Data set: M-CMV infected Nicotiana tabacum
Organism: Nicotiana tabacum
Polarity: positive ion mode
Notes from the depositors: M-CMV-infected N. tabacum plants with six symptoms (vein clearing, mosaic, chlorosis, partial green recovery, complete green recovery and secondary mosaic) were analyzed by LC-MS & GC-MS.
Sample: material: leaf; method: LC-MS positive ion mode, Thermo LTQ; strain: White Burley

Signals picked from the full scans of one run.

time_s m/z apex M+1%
34 255.1 1.1e4 -
34 518.1 1.1e4 -
35 317.2 4.6e4 -
35 187.0 2.9e4 -
35 650.8 1.9e4 51
35 652.9 1.3e4 -
35 639.1 1.2e4 -
35 552.8 1.2e4 -
35 284.8 3.2e4 -
35 451.0 2.4e4 -
36 518.8 5.6e4 46
36 520.9 3.9e4 38
36 252.8 2.8e4 -
36 534.9 2.4e4 -
36 435.0 2.2e4 -
36 772.7 2.1e4 -
36 522.9 2.1e4 -
36 704.8 1.9e4 38
36 298.9 1.7e4 -
36 171.9 1.5e4 -
36 437.0 1.4e4 -
36 620.8 1.3e4 -
36 285.9 1.2e4 -
36 732.7 1.1e4 -
36 605.8 1.1e4 -
36 406.9 5.8e4 -
36 337.0 4.8e4 -
36 490.8 4.7e4 27
36 602.7 3.8e4 56
36 686.7 2.5e4 36
36 618.7 2.3e4 41
36 172.9 2.1e4 -
36 770.6 2.0e4 69
36 688.8 2.0e4 51
36 550.8 1.9e4 -
36 856.7 1.6e4 -
36 351.2 1.5e4 -
36 854.4 1.5e4 -
36 472.9 1.5e4 -
36 536.8 1.4e4 -
36 389.0 1.4e4 -
36 658.0 1.2e4 -
36 576.7 1.2e4 -
36 606.9 1.1e4 60
37 656.7 5.1e4 -
37 740.7 4.5e4 -
37 504.8 4.3e4 -
37 574.7 4.1e4 -
37 658.7 3.5e4 35
37 420.8 3.5e4 -
37 742.7 3.1e4 -
37 588.8 2.8e4 -
37 824.4 2.8e4 34
37 826.4 2.2e4 -
37 756.7 1.6e4 -
37 506.8 1.5e4 -
37 900.6 1.4e4 -
37 992.6 1.3e4 -
37 993.9 1.2e4 86
37 938.5 1.1e4 -
37 910.7 1.5e4 -
37 908.7 1.5e4 -
37 936.7 1.3e4 -
37 758.7 1.2e4 -
37 810.7 1.1e4 80
37 880.6 5.6e4 33
37 964.4 4.7e4 -
37 528.8 3.9e4 -
37 962.3 3.7e4 67
37 670.6 2.8e4 50
37 672.6 2.4e4 -
37 837.7 2.3e4 -
37 510.8 2.1e4 -
37 968.4 1.8e4 -
37 829.7 1.7e4 -
37 678.6 1.5e4 -
37 913.4 1.5e4 88
37 361.0 1.4e4 -
37 990.9 1.4e4 -
37 755.8 1.4e4 -
37 754.8 1.4e4 -
37 762.4 1.3e4 -
37 703.8 1.2e4 -
38 296.9 6.2e4 -
38 716.7 6.2e4 24
38 464.9 5.9e4 -
38 275.0 5.6e4 -
38 358.9 5.4e4 -
38 442.8 5.2e4 -
38 878.5 4.9e4 87
38 191.0 4.2e4 -
38 718.7 4.0e4 -
38 694.6 3.8e4 -
38 800.7 3.7e4 31
38 550.8 3.6e4 -
38 714.6 3.4e4 57
38 610.8 3.3e4 23
38 634.7 3.2e4 -
38 462.8 3.1e4 -
38 802.6 3.1e4 -
38 798.6 3.0e4 -
38 884.4 2.7e4 58
38 383.0 2.6e4 -
38 966.7 2.5e4 -
38 466.9 2.2e4 -
38 838.7 2.1e4 44
38 780.6 2.1e4 50
38 840.7 2.1e4 -
38 444.9 1.9e4 -
38 426.9 1.8e4 -
38 921.7 1.8e4 -
38 969.8 1.7e4 -
38 594.7 1.7e4 -
38 720.8 1.5e4 -
38 920.9 1.5e4 -
38 668.6 1.4e4 -
38 993.2 1.3e4 -
38 846.5 1.3e4 75
38 213.1 4.4e4 -
38 630.7 4.3e4 -
38 294.9 3.6e4 -
38 800.3 3.5e4 33
38 378.8 2.9e4 -
38 696.6 2.6e4 69
38 882.6 2.5e4 -
38 449.0 2.5e4 -
38 778.5 2.4e4 48
38 259.0 2.1e4 -
38 922.6 2.0e4 67
38 924.7 2.0e4 48
38 862.5 1.8e4 -
38 752.9 1.6e4 -
38 584.0 1.6e4 -
38 709.8 1.6e4 -
38 804.6 1.6e4 -
38 952.2 1.3e4 -
38 469.0 1.3e4 -
38 832.6 1.3e4 -
38 868.4 1.3e4 -
38 970.3 1.2e4 -
38 706.8 1.1e4 -
39 618.6 5.9e4 -
39 366.8 5.7e4 -
39 702.6 4.6e4 -
39 700.7 4.0e4 -
39 536.8 3.9e4 -
39 784.6 3.4e4 25
39 786.6 2.9e4 -
39 343.0 2.6e4 -
39 325.4 2.6e4 36
39 748.6 2.2e4 -
39 876.4 2.1e4 -
39 211.0 2.0e4 -
39 698.8 2.0e4 -
39 160.1 1.9e4 -
39 751.6 1.8e4 -
39 707.8 1.8e4 -
39 661.8 1.8e4 -
39 760.9 1.7e4 -
39 870.8 1.7e4 71
39 860.5 1.5e4 -
39 708.7 1.5e4 -
39 997.6 1.5e4 -
39 385.1 1.5e4 -
39 916.5 1.4e4 63
39 579.8 1.4e4 -
39 524.2 1.4e4 -
39 790.5 1.3e4 -
39 812.6 1.3e4 47
39 954.5 1.3e4 -
39 904.3 1.3e4 -
39 930.3 1.3e4 89
39 625.0 1.3e4 -
39 826.8 1.3e4 -
39 985.5 1.3e4 -
39 828.0 1.3e4 -
39 959.5 1.2e4 80
39 676.7 1.2e4 -
39 743.8 1.1e4 -
39 540.5 1.1e4 -
39 674.7 1.1e4 -
39 682.6 1.1e4 -
39 538.9 1.1e4 -
39 981.9 1.1e4 -
39 210.1 5.3e4 -
39 173.1 5.1e4 -
39 114.9 4.2e4 -
39 342.1 3.8e4 -
39 284.0 3.5e4 -
39 253.1 3.2e4 -
39 156.1 3.1e4 -
39 223.1 3.1e4 -
39 301.1 2.6e4 -
39 144.0 2.5e4 -
39 194.1 2.4e4 -
39 284.9 1.9e4 -
39 586.4 1.7e4 -
39 433.0 1.7e4 -
39 567.9 1.5e4 -
39 919.9 1.4e4 -
39 904.8 1.4e4 80
39 604.7 1.4e4 -
39 614.9 1.4e4 -
39 635.6 1.4e4 -
39 890.3 1.4e4 -
39 899.8 1.4e4 -
39 569.0 1.4e4 -
39 636.9 1.3e4 -
39 941.4 1.3e4 -
39 726.8 1.3e4 -
39 684.1 1.2e4 -
39 517.9 1.2e4 -
39 978.4 1.2e4 74
39 984.4 1.2e4 -
39 974.4 1.2e4 -
39 345.1 1.2e4 -
39 961.3 1.1e4 -
39 911.8 1.1e4 -
39 434.0 1.1e4 -
39 331.0 1.5e4 -
39 266.1 1.2e4 -
40 299.0 2.4e4 -
40 394.1 2.3e4 -
40 130.1 2.3e4 -
40 267.0 1.9e4 -
40 277.2 3.3e4 -
40 320.2 2.6e4 -
40 355.5 1.4e4 -
40 323.1 1.1e4 -
40 307.0 5.6e4 18
41 89.0 6.1e4 -
41 375.1 5.8e4 -
41 151.1 4.2e4 -
41 334.1 3.9e4 -
41 350.0 3.8e4 25
41 294.8 3.7e4 31
41 324.0 2.8e4 -
41 233.2 2.1e4 -
41 490.2 2.1e4 -
41 251.1 1.4e4 -
41 289.2 1.3e4 -
41 221.3 1.2e4 -
41 86.1 1.2e4 -
41 332.2 5.3e4 -
41 248.1 4.1e4 -
41 235.2 2.9e4 -
41 333.3 2.0e4 -
41 183.2 2.0e4 -
41 268.2 1.9e4 -
41 221.1 1.5e4 -
41 289.9 1.5e4 -
41 367.1 1.2e4 -
42 360.2 3.7e4 -
42 231.1 2.9e4 -
42 85.1 2.7e4 -
42 88.0 2.2e4 -
42 258.1 1.4e4 -
42 141.1 1.4e4 -
42 349.2 1.3e4 -
42 288.1 1.2e4 -
42 181.1 5.4e4 -
42 166.2 5.2e4 -
42 101.0 3.8e4 -
42 195.0 3.7e4 -
42 261.1 2.7e4 -
42 325.1 2.5e4 -
42 227.1 2.0e4 -
42 97.0 1.8e4 -
42 247.2 1.7e4 -
42 108.1 1.2e4 -
43 278.3 3.4e4 -
43 222.1 3.2e4 -
43 99.0 3.1e4 -
43 159.1 2.8e4 -
43 249.2 2.4e4 -
43 220.1 2.1e4 -
43 266.2 2.0e4 -
43 192.2 1.8e4 -
43 214.1 1.4e4 -
43 252.1 1.4e4 -
43 262.2 1.2e4 -
43 180.1 5.9e4 -
43 100.0 3.8e4 -
43 256.2 1.7e4 -
43 129.1 5.4e4 -
43 167.2 3.8e4 -
43 127.1 3.5e4 -
43 146.1 2.7e4 -
43 246.3 2.0e4 -
43 269.1 1.4e4 -
43 292.3 1.1e4 -
44 191.1 5.8e4 -
44 161.1 2.8e4 -
44 162.3 2.2e4 -
44 358.4 1.7e4 -
44 125.0 1.7e4 -
44 373.3 5.4e4 -
44 311.2 3.3e4 16
44 111.0 2.2e4 -
44 110.1 2.1e4 -
44 376.2 1.5e4 -
44 236.2 1.1e4 -
45 394.0 1.5e4 -
45 340.1 1.2e4 -
45 455.2 1.1e4 38
45 231.0 6.0e4 17
45 234.1 3.6e4 -
45 532.2 1.4e4 33
45 417.0 5.3e4 26
45 255.1 2.1e4 -
45 307.6 1.8e4 -
45 850.0 1.5e4 -
45 308.2 1.4e4 -
45 371.2 1.4e4 -
45 251.1 1.3e4 -
45 291.1 1.3e4 -
45 196.1 1.1e4 -
46 370.3 3.4e4 -
46 143.1 2.1e4 -
47 369.5 1.7e4 -
47 372.2 1.3e4 -
47 244.2 2.1e4 -
48 104.1 5.8e4 -
48 225.1 5.2e4 -
48 228.1 2.3e4 -
48 224.2 2.1e4 -
48 247.1 1.5e4 -
48 184.1 5.2e4 -
48 240.1 1.7e4 -
48 165.1 1.5e4 -
48 401.8 1.5e4 21
49 248.1 1.6e4 -
49 215.2 1.2e4 -
49 365.4 1.6e4 25
49 835.9 1.3e4 55
49 522.2 3.2e4 29
49 737.9 3.0e4 38
49 342.3 1.3e4 -
50 145.1 5.0e4 -
50 325.2 4.6e4 15
50 676.3 3.0e4 -
50 343.1 2.6e4 -
50 783.1 2.2e4 29
50 218.2 1.3e4 -
50 258.2 1.1e4 -
50 179.3 4.9e4 -
50 246.3 2.6e4 -
50 123.1 1.8e4 -
50 254.3 1.7e4 -
50 474.9 1.5e4 34
50 396.1 1.4e4 -
51 264.2 4.9e4 24
51 306.2 1.5e4 -
51 380.1 2.5e4 -
52 182.1 3.5e4 -
52 247.4 3.0e4 -
52 684.1 2.8e4 33
52 190.2 2.6e4 -
52 229.2 1.9e4 -
52 177.1 1.4e4 -
53 256.2 5.5e4 -
53 206.2 4.6e4 -
53 162.1 4.1e4 -
53 249.1 2.9e4 -
53 192.2 2.7e4 -
53 160.2 2.5e4 -
53 293.2 2.3e4 25
53 584.0 1.5e4 16
53 228.2 1.4e4 -
53 464.0 1.1e4 -
53 236.3 4.5e4 22
53 245.3 2.9e4 -
53 436.9 2.3e4 -
53 203.1 2.0e4 -
53 178.1 1.4e4 -
53 166.9 3.2e4 -
53 320.2 1.3e4 -
54 340.2 4.8e4 -
54 248.0 3.9e4 -
54 157.0 2.3e4 -
54 327.2 1.1e4 -
54 208.9 3.2e4 -
54 610.2 1.9e4 32
54 624.2 1.3e4 19
54 307.2 1.2e4 -
55 413.9 1.7e4 34
55 331.2 1.6e4 -
55 158.1 1.3e4 -
56 256.1 4.5e4 -
56 684.2 1.9e4 -
56 257.2 1.4e4 -
56 276.2 1.3e4 -
56 303.2 4.6e4 -
56 341.2 3.2e4 32
56 278.5 2.4e4 -
56 263.2 1.3e4 -
57 395.2 2.5e4 -
57 396.0 2.8e4 18
57 235.1 1.3e4 -
57 266.1 1.1e4 -
